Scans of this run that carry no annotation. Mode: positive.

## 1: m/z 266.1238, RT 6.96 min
No., Product m/z, Int.
1, 201.0607, 0.093
2, 223.0815, 0.115
3, 225.0972, 0.252
4, 241.0922, 0.229
5, 243.1077, 1.000
6, 253.1035, 0.059

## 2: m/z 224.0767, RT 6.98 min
No., Product m/z, Int.
1, 116.9662, 0.365
2, 139.9824, 0.401
3, 156.9978, 0.149
4, 159.0133, 0.557
5, 165.0547, 0.105
6, 181.0339, 0.286
7, 182.0294, 1.000
8, 183.0498, 0.315
9, 199.0447, 0.503
10, 201.0605, 0.499

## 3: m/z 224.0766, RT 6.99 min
No., Product m/z, Int.
1, 116.9661, 0.415
2, 139.9822, 0.395
3, 156.9976, 0.149
4, 159.0132, 0.550
5, 165.0547, 0.104
6, 181.0340, 0.251
7, 182.0291, 1.000
8, 183.0493, 0.268
9, 199.0444, 0.473
10, 201.0601, 0.467

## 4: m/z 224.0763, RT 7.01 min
No., Product m/z, Int.
1, 116.9662, 0.363
2, 139.9825, 0.408
3, 156.9977, 0.168
4, 159.0133, 0.576
5, 165.0550, 0.108
6, 181.0342, 0.221
7, 182.0293, 1.000
8, 183.0497, 0.261
9, 199.0448, 0.472
10, 201.0603, 0.468

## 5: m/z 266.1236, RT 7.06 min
No., Product m/z, Int.
1, 201.0603, 0.100
2, 223.0811, 0.129
3, 225.0966, 0.255
4, 241.0918, 0.226
5, 243.1072, 1.000
6, 253.1029, 0.053

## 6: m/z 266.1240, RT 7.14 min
No., Product m/z, Int.
1, 201.0597, 0.091
2, 223.0806, 0.119
3, 225.0961, 0.265
4, 241.0911, 0.214
5, 243.1066, 1.000
6, 253.1023, 0.061

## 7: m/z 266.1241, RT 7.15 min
No., Product m/z, Int.
1, 201.0608, 0.090
2, 223.0815, 0.112
3, 225.0971, 0.274
4, 241.0921, 0.203
5, 243.1077, 1.000
6, 253.1034, 0.071

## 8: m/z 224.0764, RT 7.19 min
No., Product m/z, Int.
1, 116.9663, 0.385
2, 139.9824, 0.392
3, 156.9979, 0.141
4, 159.0135, 0.578
5, 165.0547, 0.134
6, 181.0341, 0.266
7, 182.0295, 1.000
8, 183.0499, 0.229
9, 199.0448, 0.507
10, 201.0606, 0.475

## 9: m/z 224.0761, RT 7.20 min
No., Product m/z, Int.
1, 116.9660, 0.414
2, 139.9823, 0.433
3, 156.9974, 0.166
4, 159.0132, 0.597
5, 165.0549, 0.146
6, 181.0339, 0.244
7, 182.0291, 1.000
8, 183.0494, 0.294
9, 199.0444, 0.506
10, 201.0602, 0.494

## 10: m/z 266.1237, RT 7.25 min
No., Product m/z, Int.
1, 201.0602, 0.091
2, 223.0811, 0.101
3, 225.0967, 0.261
4, 241.0916, 0.196
5, 243.1073, 1.000
6, 253.1029, 0.054

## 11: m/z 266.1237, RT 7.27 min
No., Product m/z, Int.
1, 201.0602, 0.087
2, 223.0810, 0.112
3, 225.0965, 0.251
4, 241.0917, 0.226
5, 243.1071, 1.000
6, 253.1030, 0.060

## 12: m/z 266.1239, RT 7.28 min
No., Product m/z, Int.
1, 201.0597, 0.087
2, 223.0809, 0.099
3, 225.0963, 0.275
4, 241.0913, 0.233
5, 243.1068, 1.000
6, 253.1021, 0.060

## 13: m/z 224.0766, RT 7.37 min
No., Product m/z, Int.
1, 116.9662, 0.389
2, 139.9825, 0.402
3, 156.9975, 0.144
4, 159.0134, 0.593
5, 165.0549, 0.116
6, 181.0343, 0.319
7, 182.0295, 1.000
8, 183.0498, 0.249
9, 199.0448, 0.499
10, 201.0604, 0.526

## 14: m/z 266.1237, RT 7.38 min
No., Product m/z, Int.
1, 201.0600, 0.091
2, 223.0807, 0.115
3, 225.0963, 0.238
4, 241.0913, 0.231
5, 243.1068, 1.000
6, 253.1024, 0.069

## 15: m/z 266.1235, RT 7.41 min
No., Product m/z, Int.
1, 201.0604, 0.096
2, 223.0810, 0.109
3, 225.0967, 0.256
4, 241.0918, 0.218
5, 243.1073, 1.000
6, 253.1030, 0.078

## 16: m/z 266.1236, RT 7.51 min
No., Product m/z, Int.
1, 201.0600, 0.099
2, 223.0806, 0.119
3, 225.0963, 0.273
4, 241.0914, 0.212
5, 243.1069, 1.000
6, 253.1027, 0.073

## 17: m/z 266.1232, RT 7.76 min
No., Product m/z, Int.
1, 201.0596, 0.089
2, 223.0803, 0.117
3, 225.0958, 0.266
4, 241.0909, 0.216
5, 243.1064, 1.000
6, 253.1019, 0.056

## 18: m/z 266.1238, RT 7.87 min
No., Product m/z, Int.
1, 201.0602, 0.085
2, 223.0807, 0.114
3, 225.0965, 0.275
4, 241.0915, 0.198
5, 243.1070, 1.000
6, 253.1027, 0.054

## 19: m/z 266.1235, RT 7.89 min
No., Product m/z, Int.
1, 201.0601, 0.096
2, 223.0808, 0.116
3, 225.0964, 0.274
4, 241.0914, 0.218
5, 243.1070, 1.000
6, 253.1024, 0.059

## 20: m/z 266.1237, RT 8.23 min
No., Product m/z, Int.
1, 150.0779, 0.046
2, 201.0607, 0.100
3, 223.0817, 0.110
4, 225.0971, 0.249
5, 241.0923, 0.199
6, 243.1077, 1.000
7, 253.1033, 0.052

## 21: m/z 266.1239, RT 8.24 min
No., Product m/z, Int.
1, 150.0773, 0.036
2, 201.0598, 0.085
3, 223.0806, 0.114
4, 225.0961, 0.266
5, 241.0911, 0.212
6, 243.1066, 1.000
7, 253.1023, 0.063

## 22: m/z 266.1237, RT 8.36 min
No., Product m/z, Int.
1, 201.0598, 0.092
2, 223.0805, 0.113
3, 225.0960, 0.262
4, 241.0911, 0.203
5, 243.1066, 1.000
6, 253.1026, 0.066

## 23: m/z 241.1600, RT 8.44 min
No., Product m/z, Int.
1, 111.0914, 0.047
2, 112.0755, 0.050
3, 122.0963, 0.333
4, 139.1231, 0.036
5, 140.1069, 0.234
6, 164.1071, 0.071
7, 181.1335, 0.212
8, 182.1176, 0.120
9, 199.1440, 1.000
10, 223.1436, 0.055

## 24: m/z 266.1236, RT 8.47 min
No., Product m/z, Int.
1, 201.0598, 0.089
2, 223.0805, 0.117
3, 225.0960, 0.268
4, 241.0911, 0.221
5, 243.1066, 1.000
6, 253.1021, 0.063

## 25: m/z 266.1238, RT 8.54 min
No., Product m/z, Int.
1, 201.0612, 0.094
2, 223.0820, 0.107
3, 225.0977, 0.255
4, 241.0928, 0.216
5, 243.1083, 1.000
6, 253.1043, 0.057

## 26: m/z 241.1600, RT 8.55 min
No., Product m/z, Int.
1, 111.0916, 0.046
2, 112.0755, 0.084
3, 122.0962, 0.321
4, 139.1231, 0.042
5, 140.1069, 0.235
6, 164.1069, 0.061
7, 181.1335, 0.278
8, 182.1174, 0.121
9, 199.1440, 1.000
10, 223.1438, 0.067

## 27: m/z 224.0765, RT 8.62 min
No., Product m/z, Int.
1, 116.9661, 0.432
2, 139.9822, 0.436
3, 156.9976, 0.156
4, 159.0132, 0.571
5, 165.0548, 0.115
6, 181.0340, 0.251
7, 182.0291, 1.000
8, 183.0492, 0.237
9, 199.0445, 0.417
10, 201.0601, 0.516

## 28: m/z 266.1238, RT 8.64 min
No., Product m/z, Int.
1, 201.0605, 0.080
2, 223.0815, 0.108
3, 225.0970, 0.259
4, 241.0920, 0.215
5, 243.1075, 1.000
6, 253.1032, 0.059

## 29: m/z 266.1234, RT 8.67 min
No., Product m/z, Int.
1, 201.0599, 0.081
2, 223.0807, 0.106
3, 225.0963, 0.277
4, 241.0913, 0.224
5, 243.1068, 1.000
6, 253.1028, 0.049

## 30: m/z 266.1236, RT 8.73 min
No., Product m/z, Int.
1, 201.0603, 0.097
2, 223.0809, 0.123
3, 225.0965, 0.278
4, 241.0916, 0.214
5, 243.1071, 1.000
6, 253.1026, 0.064

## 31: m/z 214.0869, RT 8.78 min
No., Product m/z, Int.
1, 141.0008, 0.333
2, 158.0274, 0.953
3, 182.0931, 0.388
4, 207.0099, 0.049
5, 211.9389, 0.052
6, 214.0865, 1.000

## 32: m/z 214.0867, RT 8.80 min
No., Product m/z, Int.
1, 130.0496, 0.041
2, 141.0006, 0.219
3, 149.0261, 0.050
4, 158.0271, 0.629
5, 159.9748, 0.045
6, 182.0928, 0.679
7, 214.0867, 1.000

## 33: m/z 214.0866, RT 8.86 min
No., Product m/z, Int.
1, 124.8779, 0.050
2, 130.0504, 0.103
3, 141.0008, 0.279
4, 151.8418, 0.054
5, 154.0976, 0.059
6, 158.0275, 0.895
7, 182.0928, 1.000
8, 196.0610, 0.157
9, 196.1329, 0.046
10, 214.0868, 0.649

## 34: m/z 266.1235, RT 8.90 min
No., Product m/z, Int.
1, 201.0600, 0.105
2, 223.0806, 0.111
3, 225.0964, 0.257
4, 241.0913, 0.198
5, 243.0862, 0.031
6, 243.1068, 1.000
7, 253.1024, 0.068

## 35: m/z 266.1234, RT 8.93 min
No., Product m/z, Int.
1, 201.0604, 0.084
2, 223.0813, 0.112
3, 225.0969, 0.255
4, 241.0921, 0.215
5, 243.1075, 1.000
6, 253.1027, 0.061

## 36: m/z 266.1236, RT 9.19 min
No., Product m/z, Int.
1, 201.0598, 0.080
2, 223.0806, 0.121
3, 225.0961, 0.266
4, 241.0912, 0.217
5, 243.1067, 1.000
6, 253.1023, 0.066

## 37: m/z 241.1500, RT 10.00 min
No., Product m/z, Int.
1, 112.0753, 0.189
2, 122.0960, 0.341
3, 130.0858, 0.057
4, 140.1067, 0.351
5, 142.0861, 0.049
6, 164.1066, 0.105
7, 181.1332, 0.448
8, 182.1171, 0.171
9, 199.1436, 1.000
10, 223.1436, 0.152

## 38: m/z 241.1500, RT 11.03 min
No., Product m/z, Int.
1, 112.0753, 0.286
2, 122.0960, 0.307
3, 123.0801, 0.055
4, 130.0861, 0.060
5, 140.1067, 0.346
6, 164.1067, 0.104
7, 181.1332, 0.490
8, 182.1172, 0.223
9, 199.1437, 1.000
10, 223.1436, 0.139

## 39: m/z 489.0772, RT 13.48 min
No., Product m/z, Int.
1, 344.0235, 0.788
2, 362.0341, 1.000
3, 380.0446, 0.258

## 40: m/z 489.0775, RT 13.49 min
No., Product m/z, Int.
1, 344.0252, 0.788
2, 362.0359, 1.000
3, 380.0464, 0.256

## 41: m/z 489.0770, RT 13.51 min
No., Product m/z, Int.
1, 344.0234, 0.792
2, 362.0340, 1.000
3, 380.0444, 0.252

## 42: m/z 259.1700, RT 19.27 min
No., Product m/z, Int.
1, 130.0858, 0.067
2, 140.1072, 0.223
3, 176.0941, 0.095
4, 177.0857, 0.779
5, 182.1179, 0.193
6, 199.1445, 0.458
7, 217.9404, 0.430
8, 235.9512, 0.134
9, 241.1550, 1.000
10, 241.1979, 0.066

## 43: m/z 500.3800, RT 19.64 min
No., Product m/z, Int.
1, 291.2167, 0.033
2, 354.1691, 0.035
3, 372.1805, 0.111
4, 390.1912, 0.580
5, 446.2680, 0.056
6, 464.2799, 0.105
7, 482.2903, 0.303
8, 483.3528, 1.000

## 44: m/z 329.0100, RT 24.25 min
No., Product m/z, Int.
1, 174.9917, 0.221
2, 176.9887, 0.101
3, 250.9996, 0.522
4, 252.9965, 1.000

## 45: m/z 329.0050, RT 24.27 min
No., Product m/z, Int.
1, 174.9921, 0.234
2, 176.9892, 0.113
3, 251.0000, 0.503
4, 252.9970, 1.000

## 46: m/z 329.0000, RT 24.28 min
No., Product m/z, Int.
1, 174.9924, 0.212
2, 176.9893, 0.101
3, 251.0005, 0.516
4, 252.9975, 1.000

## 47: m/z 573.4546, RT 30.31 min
No., Product m/z, Int.
1, 179.0007, 0.686
2, 194.9957, 1.000
3, 210.9905, 0.726
4, 229.0010, 0.377
5, 235.0632, 0.337
6, 249.0788, 0.350
7, 251.0582, 0.289
8, 267.0898, 0.420
9, 417.2664, 0.320
10, 435.2768, 0.337

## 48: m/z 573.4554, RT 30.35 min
No., Product m/z, Int.
1, 179.0017, 0.635
2, 194.9967, 1.000
3, 210.9916, 0.689
4, 229.0023, 0.352
5, 235.0645, 0.321
6, 249.0801, 0.313
7, 251.0595, 0.273
8, 267.0910, 0.373
9, 417.2685, 0.284
10, 435.2793, 0.384

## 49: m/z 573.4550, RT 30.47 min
No., Product m/z, Int.
1, 179.0010, 0.631
2, 194.9958, 1.000
3, 210.9907, 0.747
4, 229.0011, 0.341
5, 235.0634, 0.348
6, 249.0792, 0.320
7, 251.0583, 0.273
8, 267.0897, 0.399
9, 417.2666, 0.287
10, 435.2774, 0.342

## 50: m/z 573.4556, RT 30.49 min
No., Product m/z, Int.
1, 179.0010, 0.641
2, 194.9959, 1.000
3, 210.9908, 0.723
4, 229.0013, 0.361
5, 235.0635, 0.350
6, 249.0792, 0.311
7, 251.0584, 0.337
8, 267.0898, 0.389
9, 417.2672, 0.309
10, 435.2775, 0.355

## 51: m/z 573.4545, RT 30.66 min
No., Product m/z, Int.
1, 179.0008, 0.609
2, 194.9957, 1.000
3, 210.9906, 0.699
4, 229.0010, 0.333
5, 235.0633, 0.330
6, 249.0790, 0.327
7, 251.0583, 0.299
8, 267.0895, 0.393
9, 417.2667, 0.300
10, 435.2770, 0.366

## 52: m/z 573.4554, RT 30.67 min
No., Product m/z, Int.
1, 179.0005, 0.647
2, 194.9953, 1.000
3, 210.9902, 0.753
4, 229.0005, 0.372
5, 235.0630, 0.324
6, 249.0785, 0.338
7, 251.0579, 0.305
8, 267.0891, 0.395
9, 417.2657, 0.311
10, 435.2762, 0.387

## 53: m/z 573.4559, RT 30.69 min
No., Product m/z, Int.
1, 179.0007, 0.646
2, 194.9956, 1.000
3, 210.9905, 0.738
4, 229.0009, 0.360
5, 235.0632, 0.324
6, 249.0788, 0.328
7, 251.0581, 0.303
8, 267.0894, 0.394
9, 417.2662, 0.306
10, 435.2768, 0.384

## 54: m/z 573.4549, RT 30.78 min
No., Product m/z, Int.
1, 179.0008, 0.636
2, 194.9957, 1.000
3, 210.9906, 0.750
4, 229.0011, 0.376
5, 235.0634, 0.338
6, 249.0788, 0.315
7, 251.0581, 0.287
8, 267.0895, 0.421
9, 417.2664, 0.286
10, 435.2771, 0.365

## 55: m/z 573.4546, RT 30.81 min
No., Product m/z, Int.
1, 179.0010, 0.642
2, 194.9959, 1.000
3, 210.9908, 0.728
4, 229.0014, 0.369
5, 235.0635, 0.325
6, 249.0792, 0.330
7, 251.0586, 0.314
8, 267.0898, 0.393
9, 417.2668, 0.295
10, 435.2775, 0.386

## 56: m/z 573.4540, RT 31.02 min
No., Product m/z, Int.
1, 179.0013, 0.665
2, 194.9962, 1.000
3, 210.9912, 0.740
4, 229.0017, 0.361
5, 235.0639, 0.319
6, 249.0796, 0.299
7, 251.0588, 0.310
8, 267.0903, 0.367
9, 417.2679, 0.271
10, 435.2781, 0.365

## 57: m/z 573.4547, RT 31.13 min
No., Product m/z, Int.
1, 179.0012, 0.684
2, 194.9961, 1.000
3, 210.9911, 0.708
4, 229.0016, 0.350
5, 235.0638, 0.305
6, 249.0794, 0.347
7, 251.0588, 0.298
8, 267.0901, 0.374
9, 417.2676, 0.289
10, 435.2782, 0.360

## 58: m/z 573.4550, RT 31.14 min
No., Product m/z, Int.
1, 179.0011, 0.657
2, 194.9960, 1.000
3, 210.9909, 0.708
4, 229.0014, 0.347
5, 235.0637, 0.324
6, 249.0793, 0.305
7, 251.0586, 0.321
8, 267.0900, 0.403
9, 417.2670, 0.312
10, 435.2775, 0.374

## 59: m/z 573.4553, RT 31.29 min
No., Product m/z, Int.
1, 179.0007, 0.639
2, 194.9956, 1.000
3, 210.9905, 0.711
4, 229.0010, 0.388
5, 235.0632, 0.325
6, 249.0788, 0.288
7, 251.0582, 0.298
8, 267.0895, 0.428
9, 417.2665, 0.293
10, 435.2767, 0.387

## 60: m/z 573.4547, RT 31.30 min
No., Product m/z, Int.
1, 179.0009, 0.643
2, 194.9957, 1.000
3, 210.9907, 0.728
4, 229.0012, 0.375
5, 235.0634, 0.324
6, 249.0792, 0.348
7, 251.0583, 0.329
8, 267.0896, 0.447
9, 417.2666, 0.335
10, 435.2771, 0.373

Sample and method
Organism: Actinomycetes
Preparation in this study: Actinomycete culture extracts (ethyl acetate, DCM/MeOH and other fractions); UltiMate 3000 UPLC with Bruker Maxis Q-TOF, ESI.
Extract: ethyl acetate
Study: T ISH SEVEN STRAIN MODELLING
